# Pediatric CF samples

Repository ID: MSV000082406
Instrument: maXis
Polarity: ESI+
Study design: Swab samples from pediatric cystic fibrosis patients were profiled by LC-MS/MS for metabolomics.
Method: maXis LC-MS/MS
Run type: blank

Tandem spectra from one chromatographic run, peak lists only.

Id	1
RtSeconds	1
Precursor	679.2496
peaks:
[337.103, 42]
[338.108, 5]
[365.134, 100]
[366.137, 18]
[367.142, 7]
//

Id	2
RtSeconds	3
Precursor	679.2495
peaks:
[337.102, 51]
[338.108, 9]
[339.110, 2]
[365.135, 100]
[366.138, 22]
//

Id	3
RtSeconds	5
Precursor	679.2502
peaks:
[243.096, 2]
[337.102, 56]
[338.107, 9]
[365.087, 2]
[365.134, 100]
[366.137, 21]
[367.139, 3]
//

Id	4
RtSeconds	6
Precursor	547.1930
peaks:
[233.079, 17]
[337.102, 100]
[338.106, 15]
[339.107, 5]
//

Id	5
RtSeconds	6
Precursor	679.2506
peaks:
[337.103, 43]
[338.106, 6]
[339.107, 2]
[365.134, 100]
[366.139, 22]
[367.137, 3]
//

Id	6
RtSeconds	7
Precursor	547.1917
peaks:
[233.073, 17]
[234.073, 4]
[337.103, 100]
[338.106, 27]
[339.105, 6]
//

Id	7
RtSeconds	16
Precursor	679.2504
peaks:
[337.102, 44]
[338.108, 9]
[339.109, 2]
[365.134, 100]
[366.137, 18]
[367.139, 3]
//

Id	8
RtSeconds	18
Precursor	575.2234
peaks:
[233.075, 10]
[261.108, 52]
[262.107, 11]
[263.119, 4]
[337.102, 97]
[338.107, 35]
[365.134, 100]
[366.138, 15]
//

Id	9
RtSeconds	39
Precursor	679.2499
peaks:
[337.103, 37]
[338.101, 6]
[365.134, 100]
[366.138, 16]
[367.138, 3]
//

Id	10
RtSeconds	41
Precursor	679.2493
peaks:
[163.072, 2]
[337.101, 39]
[338.109, 7]
[339.108, 2]
[365.134, 100]
[365.197, 2]
[366.138, 23]
[367.142, 5]
//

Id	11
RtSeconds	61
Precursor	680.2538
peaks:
[243.094, 1]
[301.107, 2]
[336.265, 1]
[337.065, 1]
[337.103, 55]
[338.107, 7]
[349.301, 1]
[365.135, 100]
[365.205, 1]
[366.138, 18]
[367.129, 2]
[367.155, 1]
[370.831, 1]
[371.069, 1]
[374.771, 1]
[385.170, 1]
[443.943, 1]
[460.937, 1]
[500.980, 1]
[520.831, 2]
//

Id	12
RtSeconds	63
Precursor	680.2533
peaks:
[243.096, 3]
[286.065, 1]
[289.057, 1]
[332.220, 1]
[337.102, 51]
[338.104, 8]
[339.101, 2]
[355.105, 1]
[365.043, 1]
[365.133, 100]
[366.139, 21]
[367.140, 8]
[425.655, 1]
[470.056, 1]
[629.219, 1]
//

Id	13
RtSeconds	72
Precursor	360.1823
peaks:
[77.085, 4]
[104.958, 4]
[105.029, 100]
[105.085, 4]
[143.018, 4]
[163.073, 38]
[164.078, 4]
[174.036, 3]
[194.942, 4]
[199.040, 3]
[210.869, 3]
[223.961, 2]
[238.976, 4]
[243.124, 3]
[259.105, 3]
[259.204, 3]
[279.217, 3]
[285.172, 4]
[298.223, 3]
[305.228, 2]
[313.208, 4]
[315.212, 2]
[331.216, 14]
[333.248, 7]
[334.244, 5]
[343.264, 3]
//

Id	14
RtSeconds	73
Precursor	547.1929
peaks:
[149.055, 5]
[199.057, 3]
[233.077, 19]
[234.078, 3]
[235.127, 3]
[256.824, 2]
[291.009, 3]
[322.222, 3]
[337.103, 100]
[338.108, 16]
[356.017, 3]
[358.890, 3]
[383.098, 2]
[384.056, 2]
[391.187, 3]
[408.061, 3]
[422.098, 3]
[435.101, 3]
[437.863, 3]
[491.112, 2]
[532.740, 2]
//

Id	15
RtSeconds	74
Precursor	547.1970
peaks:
[233.076, 18]
[234.075, 7]
[332.847, 2]
[337.103, 100]
[338.102, 21]
[415.018, 2]
[426.797, 2]
[441.182, 2]
[486.730, 2]
[489.827, 2]
[529.072, 2]
[529.370, 2]
//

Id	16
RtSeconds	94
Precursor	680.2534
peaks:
[205.060, 2]
[243.094, 1]
[303.204, 1]
[324.842, 1]
[337.103, 51]
[338.104, 11]
[339.115, 2]
[357.238, 1]
[365.135, 100]
[366.137, 22]
[367.140, 6]
[369.269, 1]
[384.036, 1]
[409.059, 2]
[426.789, 1]
[449.944, 1]
[453.039, 1]
[469.054, 1]
[470.836, 1]
[478.870, 1]
[491.030, 2]
[523.768, 1]
[619.356, 1]
[637.315, 1]
//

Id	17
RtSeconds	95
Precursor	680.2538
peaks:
[149.062, 2]
[244.103, 1]
[314.873, 1]
[337.067, 2]
[337.103, 59]
[338.106, 5]
[339.107, 2]
[340.109, 2]
[365.080, 2]
[365.134, 100]
[366.139, 24]
[367.135, 5]
[373.074, 1]
[469.055, 1]
[489.060, 2]
[497.065, 1]
[536.828, 1]
[564.716, 1]
[577.562, 1]
[598.900, 1]
[613.074, 3]
[637.175, 1]
[655.061, 1]
//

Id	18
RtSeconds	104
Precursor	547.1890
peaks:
[233.076, 16]
[235.082, 2]
[293.060, 3]
[318.833, 3]
[321.968, 2]
[337.101, 100]
[338.107, 17]
[339.112, 2]
[368.857, 2]
[381.957, 2]
[389.055, 2]
[401.008, 3]
[413.424, 4]
[443.034, 2]
[453.061, 3]
[472.796, 3]
[473.180, 2]
[478.901, 3]
[489.303, 2]
[545.368, 2]
//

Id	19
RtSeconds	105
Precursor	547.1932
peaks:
[200.958, 3]
[233.073, 13]
[234.075, 3]
[253.020, 3]
[337.038, 3]
[337.103, 100]
[338.044, 3]
[338.104, 24]
[339.107, 4]
[339.163, 3]
[340.112, 3]
[355.093, 3]
[398.782, 3]
[529.033, 5]
//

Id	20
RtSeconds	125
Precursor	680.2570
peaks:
[243.097, 2]
[257.935, 1]
[305.080, 1]
[326.982, 2]
[337.102, 46]
[337.214, 2]
[338.107, 14]
[339.042, 1]
[339.101, 1]
[363.903, 1]
[365.135, 100]
[366.139, 13]
[367.136, 6]
[368.955, 1]
[427.815, 1]
[491.032, 1]
[546.701, 1]
[599.013, 1]
[656.776, 1]
//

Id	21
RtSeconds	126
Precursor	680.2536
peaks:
[145.022, 1]
[168.035, 1]
[256.120, 1]
[337.103, 47]
[338.109, 6]
[339.049, 1]
[339.103, 1]
[365.075, 1]
[365.134, 100]
[365.199, 1]
[365.269, 2]
[366.137, 26]
[367.137, 1]
[378.979, 1]
[493.061, 1]
[542.715, 1]
[586.239, 2]
[636.866, 1]
//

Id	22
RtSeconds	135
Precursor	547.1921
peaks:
[151.980, 4]
[164.914, 4]
[214.930, 3]
[233.074, 11]
[234.083, 5]
[324.966, 3]
[337.103, 100]
[338.107, 34]
[338.251, 4]
[349.036, 3]
[376.961, 4]
[400.950, 3]
[479.135, 3]
[479.936, 3]
//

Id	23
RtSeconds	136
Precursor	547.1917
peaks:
[164.915, 3]
[233.076, 22]
[292.909, 2]
[337.102, 100]
[338.107, 16]
[341.871, 4]
[408.083, 4]
[448.299, 4]
[485.124, 4]
[509.861, 2]
//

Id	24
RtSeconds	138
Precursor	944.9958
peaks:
[116.035, 5]
[140.089, 8]
[233.074, 24]
[262.107, 5]
[321.224, 7]
[334.961, 6]
[337.103, 100]
[337.153, 7]
[338.101, 23]
[339.118, 6]
[355.083, 5]
[365.134, 29]
[373.063, 7]
[377.052, 6]
[427.094, 5]
[548.120, 6]
[592.947, 6]
[624.974, 5]
[646.761, 7]
[686.730, 6]
[690.919, 6]
[732.821, 6]
[768.876, 6]
[796.611, 6]
[797.181, 5]
[805.827, 8]
[905.847, 5]
[944.994, 42]
//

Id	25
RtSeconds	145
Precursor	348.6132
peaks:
[77.033, 14]
[89.055, 12]
[100.029, 10]
[101.019, 11]
[105.028, 100]
[106.038, 11]
[121.025, 10]
[149.011, 10]
[149.055, 27]
[160.984, 18]
[161.084, 10]
[164.077, 13]
[164.999, 12]
[169.962, 10]
[178.999, 11]
[179.074, 10]
[197.019, 13]
[199.056, 13]
[205.995, 10]
[215.019, 70]
[242.021, 10]
[246.910, 11]
[249.147, 9]
[252.191, 11]
[264.923, 9]
[321.220, 27]
[331.209, 10]
[346.242, 10]
//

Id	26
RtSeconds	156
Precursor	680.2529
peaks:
[243.099, 2]
[333.246, 1]
[337.103, 52]
[337.257, 1]
[338.105, 8]
[365.134, 100]
[365.735, 1]
[365.823, 1]
[366.139, 28]
[367.142, 3]
[456.548, 1]
[466.831, 1]
[476.883, 1]
[523.911, 1]
[561.904, 1]
[578.975, 1]
[619.336, 1]
//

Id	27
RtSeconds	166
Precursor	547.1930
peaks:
[163.069, 2]
[226.885, 2]
[233.077, 16]
[234.080, 3]
[290.913, 3]
[294.025, 2]
[311.008, 2]
[331.203, 3]
[337.103, 100]
[337.163, 2]
[338.103, 26]
[339.108, 4]
[349.883, 2]
[365.137, 2]
[371.069, 2]
[373.052, 2]
[418.082, 2]
//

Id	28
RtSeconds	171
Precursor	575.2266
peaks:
[142.929, 4]
[158.896, 3]
[197.057, 4]
[233.079, 6]
[234.079, 3]
[243.095, 7]
[259.087, 3]
[261.106, 26]
[262.107, 5]
[314.869, 3]
[330.903, 4]
[337.100, 58]
[338.103, 5]
[338.147, 4]
[339.108, 4]
[365.135, 100]
[366.135, 11]
[372.857, 6]
[390.916, 4]
[433.017, 4]
[435.052, 4]
[442.893, 4]
[455.399, 4]
[475.894, 4]
//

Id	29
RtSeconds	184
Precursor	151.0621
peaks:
[77.034, 6]
[95.071, 5]
[100.032, 4]
[105.028, 45]
[106.032, 13]
[110.053, 7]
[134.090, 34]
[134.121, 7]
[135.101, 100]
[136.129, 11]
[137.109, 6]
[146.031, 6]
//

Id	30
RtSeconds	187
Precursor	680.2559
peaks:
[243.094, 2]
[337.103, 54]
[337.157, 1]
[338.106, 7]
[339.105, 1]
[365.065, 2]
[365.134, 100]
[366.139, 24]
[366.193, 1]
[367.139, 4]
[472.535, 1]
[482.358, 2]
[594.816, 1]
//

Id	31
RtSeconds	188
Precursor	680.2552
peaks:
[243.098, 2]
[337.104, 47]
[338.105, 8]
[339.108, 2]
[365.135, 100]
[366.136, 22]
[367.141, 2]
//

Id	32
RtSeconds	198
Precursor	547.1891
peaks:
[141.097, 2]
[199.045, 1]
[233.078, 19]
[234.087, 2]
[281.067, 1]
[314.985, 2]
[331.206, 1]
[332.890, 2]
[337.101, 100]
[337.150, 2]
[337.195, 2]
[338.106, 15]
[339.114, 3]
[345.222, 2]
[348.896, 1]
[353.020, 2]
[366.129, 2]
[369.883, 2]
[371.068, 2]
[384.788, 2]
[399.151, 1]
[406.078, 2]
[447.190, 2]
[471.042, 2]
[523.713, 2]
[545.375, 2]
//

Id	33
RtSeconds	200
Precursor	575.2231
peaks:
[105.029, 5]
[149.057, 8]
[233.078, 14]
[261.106, 32]
[262.109, 8]
[263.086, 4]
[263.135, 6]
[275.025, 4]
[296.151, 5]
[298.960, 5]
[337.103, 76]
[338.108, 19]
[345.955, 4]
[359.088, 4]
[365.133, 100]
[366.134, 21]
[366.237, 5]
[372.369, 5]
[377.085, 5]
[393.145, 4]
[402.095, 4]
[403.950, 6]
[433.062, 4]
[437.175, 7]
[449.107, 5]
[473.022, 5]
[475.172, 4]
[480.951, 5]
//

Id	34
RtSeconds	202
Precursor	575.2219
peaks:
[174.061, 10]
[216.944, 7]
[218.847, 5]
[234.114, 8]
[239.052, 6]
[261.106, 70]
[262.103, 5]
[269.093, 6]
[276.960, 6]
[308.968, 7]
[332.958, 7]
[337.102, 100]
[337.191, 8]
[338.109, 18]
[365.134, 79]
[366.143, 26]
[367.143, 15]
[373.104, 7]
[377.929, 8]
[378.979, 7]
[392.915, 7]
[404.873, 7]
[442.670, 6]
[457.829, 6]
[572.953, 5]
//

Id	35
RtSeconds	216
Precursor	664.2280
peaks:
[149.055, 12]
[160.040, 100]
[160.075, 7]
[162.035, 6]
[191.083, 14]
[249.107, 5]
[258.900, 7]
[289.108, 8]
[293.132, 7]
[302.915, 5]
[337.101, 18]
[338.106, 5]
[338.979, 5]
[350.065, 5]
[350.114, 10]
[351.221, 8]
[352.178, 7]
[352.985, 6]
[365.138, 15]
[386.094, 5]
[427.097, 5]
[459.048, 5]
[460.771, 5]
[472.038, 8]
[478.955, 5]
[506.195, 6]
[554.784, 5]
[641.185, 7]
//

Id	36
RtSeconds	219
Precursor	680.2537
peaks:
[337.103, 46]
[338.107, 11]
[339.103, 2]
[365.134, 100]
[366.077, 1]
[366.139, 19]
[367.138, 2]
//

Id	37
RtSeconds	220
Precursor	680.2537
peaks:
[243.106, 2]
[337.103, 41]
[338.107, 10]
[339.112, 2]
[365.134, 100]
[366.136, 24]
[367.136, 5]
[368.146, 1]
//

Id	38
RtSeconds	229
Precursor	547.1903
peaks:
[149.057, 4]
[231.077, 1]
[233.074, 15]
[234.079, 3]
[255.020, 3]
[268.202, 2]
[301.184, 2]
[309.033, 2]
[332.938, 2]
[337.037, 1]
[337.103, 100]
[337.189, 1]
[338.105, 20]
[339.112, 2]
[347.946, 2]
[349.843, 3]
[399.064, 2]
[407.051, 3]
[425.018, 2]
[425.964, 2]
[435.108, 2]
[446.740, 2]
[475.079, 2]
[497.816, 2]
//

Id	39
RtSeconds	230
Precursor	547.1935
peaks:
[134.013, 2]
[164.925, 2]
[233.074, 12]
[234.086, 3]
[261.097, 2]
[262.094, 2]
[277.072, 1]
[309.142, 2]
[335.027, 2]
[336.809, 2]
[337.102, 100]
[338.074, 2]
[338.107, 19]
[338.148, 1]
[339.110, 3]
[340.079, 2]
[365.128, 3]
[366.137, 2]
[374.065, 2]
[402.839, 1]
[403.098, 2]
[412.866, 2]
[427.048, 2]
[446.868, 2]
[454.770, 2]
[457.163, 2]
[536.019, 3]
//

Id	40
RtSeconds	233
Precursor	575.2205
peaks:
[158.896, 6]
[164.075, 4]
[164.915, 6]
[202.977, 5]
[233.076, 11]
[244.182, 6]
[245.061, 4]
[259.087, 4]
[261.104, 23]
[270.935, 5]
[290.877, 4]
[305.162, 5]
[335.212, 5]
[337.101, 100]
[337.179, 5]
[338.104, 9]
[344.988, 4]
[364.047, 7]
[365.025, 4]
[365.073, 6]
[365.132, 92]
[366.132, 30]
[368.129, 4]
[442.483, 5]
[490.864, 4]
[490.951, 5]
[493.130, 6]
[503.996, 5]
//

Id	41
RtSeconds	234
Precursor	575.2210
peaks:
[212.125, 4]
[215.020, 5]
[234.077, 6]
[261.108, 13]
[262.110, 4]
[271.039, 6]
[324.771, 4]
[337.101, 71]
[338.099, 19]
[339.110, 4]
[365.134, 100]
[366.132, 21]
[366.198, 4]
[368.973, 5]
[372.077, 4]
[372.873, 4]
[378.901, 4]
[393.076, 5]
[410.895, 5]
[435.070, 6]
[436.074, 9]
[439.911, 4]
[467.012, 5]
[475.011, 4]
[501.996, 5]
[550.234, 5]
//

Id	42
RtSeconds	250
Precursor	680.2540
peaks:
[337.103, 47]
[338.107, 11]
[365.134, 100]
[365.209, 1]
[366.137, 25]
[367.137, 4]
[368.143, 1]
//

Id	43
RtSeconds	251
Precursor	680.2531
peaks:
[233.080, 1]
[337.102, 48]
[338.102, 9]
[339.105, 3]
[365.134, 100]
[366.135, 23]
[367.137, 4]
//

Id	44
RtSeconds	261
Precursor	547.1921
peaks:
[164.916, 1]
[215.014, 2]
[233.076, 11]
[233.115, 2]
[234.077, 2]
[246.062, 1]
[261.105, 2]
[262.881, 1]
[293.135, 1]
[307.159, 2]
[337.101, 100]
[337.168, 2]
[338.104, 20]
[339.110, 2]
[365.127, 1]
[389.050, 2]
[392.991, 1]
[393.015, 1]
[456.759, 2]
[464.993, 2]
[468.179, 2]
[482.965, 2]
[488.904, 1]
[522.452, 2]
//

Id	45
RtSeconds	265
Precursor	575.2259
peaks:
[142.944, 5]
[182.938, 6]
[233.076, 4]
[233.120, 4]
[259.092, 4]
[261.109, 37]
[262.105, 8]
[265.140, 4]
[298.978, 6]
[311.202, 4]
[337.100, 82]
[338.109, 18]
[339.111, 6]
[355.100, 6]
[365.136, 100]
[366.141, 21]
[399.079, 4]
[402.914, 4]
[417.111, 5]
[427.790, 4]
[428.874, 5]
[452.011, 5]
[457.134, 5]
[460.155, 6]
[494.751, 4]
[500.086, 4]
[520.927, 4]
[530.782, 4]
//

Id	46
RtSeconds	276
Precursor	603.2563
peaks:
[129.052, 7]
[129.096, 9]
[233.109, 7]
[261.111, 15]
[262.116, 8]
[263.096, 9]
[277.210, 7]
[288.141, 9]
[289.098, 11]
[291.158, 7]
[300.831, 7]
[312.829, 11]
[334.057, 6]
[337.101, 32]
[338.117, 8]
[363.131, 6]
[365.099, 13]
[365.133, 100]
[366.128, 11]
[389.024, 6]
[391.034, 8]
[404.816, 7]
[418.082, 9]
[465.064, 8]
[466.516, 6]
[506.883, 6]
[542.978, 6]
[598.726, 7]
//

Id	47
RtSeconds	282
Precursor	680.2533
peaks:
[243.092, 2]
[337.103, 50]
[338.106, 13]
[339.104, 2]
[365.134, 100]
[366.137, 22]
[366.264, 1]
[367.139, 2]
//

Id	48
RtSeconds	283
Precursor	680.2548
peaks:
[243.092, 1]
[337.102, 54]
[338.106, 9]
[339.105, 2]
[365.134, 100]
[366.137, 25]
[367.139, 2]
//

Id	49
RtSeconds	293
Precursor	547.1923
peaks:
[97.986, 2]
[133.963, 1]
[185.133, 2]
[215.010, 2]
[233.078, 25]
[234.083, 3]
[234.121, 2]
[235.047, 1]
[260.851, 2]
[261.026, 2]
[311.009, 1]
[311.134, 2]
[337.049, 2]
[337.102, 100]
[338.104, 21]
[366.134, 2]
[370.821, 1]
[371.021, 1]
[386.855, 1]
[389.209, 2]
[417.029, 1]
[420.966, 2]
[436.163, 2]
[459.179, 1]
[467.053, 2]
[477.022, 1]
[480.161, 1]
[544.748, 2]
//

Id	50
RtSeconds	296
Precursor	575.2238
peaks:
[134.109, 4]
[164.924, 4]
[177.049, 4]
[220.145, 4]
[233.075, 6]
[241.105, 3]
[260.099, 4]
[261.108, 35]
[265.140, 4]
[272.939, 4]
[306.846, 6]
[318.973, 4]
[336.087, 3]
[337.102, 100]
[338.105, 20]
[339.109, 3]
[348.736, 4]
[348.913, 4]
[365.132, 79]
[366.141, 18]
[367.140, 4]
[390.947, 4]
[399.063, 4]
[457.089, 4]
[465.049, 4]
[465.106, 4]
[508.136, 5]
[529.601, 6]
//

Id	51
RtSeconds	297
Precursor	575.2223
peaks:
[163.070, 3]
[210.984, 4]
[214.914, 3]
[215.022, 3]
[225.058, 3]
[233.073, 9]
[234.082, 4]
[243.096, 5]
[259.093, 6]
[261.105, 36]
[262.114, 11]
[263.161, 8]
[280.816, 3]
[280.901, 4]
[337.103, 82]
[337.177, 3]
[338.103, 15]
[362.290, 4]
[365.136, 100]
[366.136, 16]
[367.136, 12]
[384.109, 3]
[386.986, 3]
[393.080, 4]
[399.125, 4]
[464.536, 3]
[490.185, 3]
[524.011, 3]
//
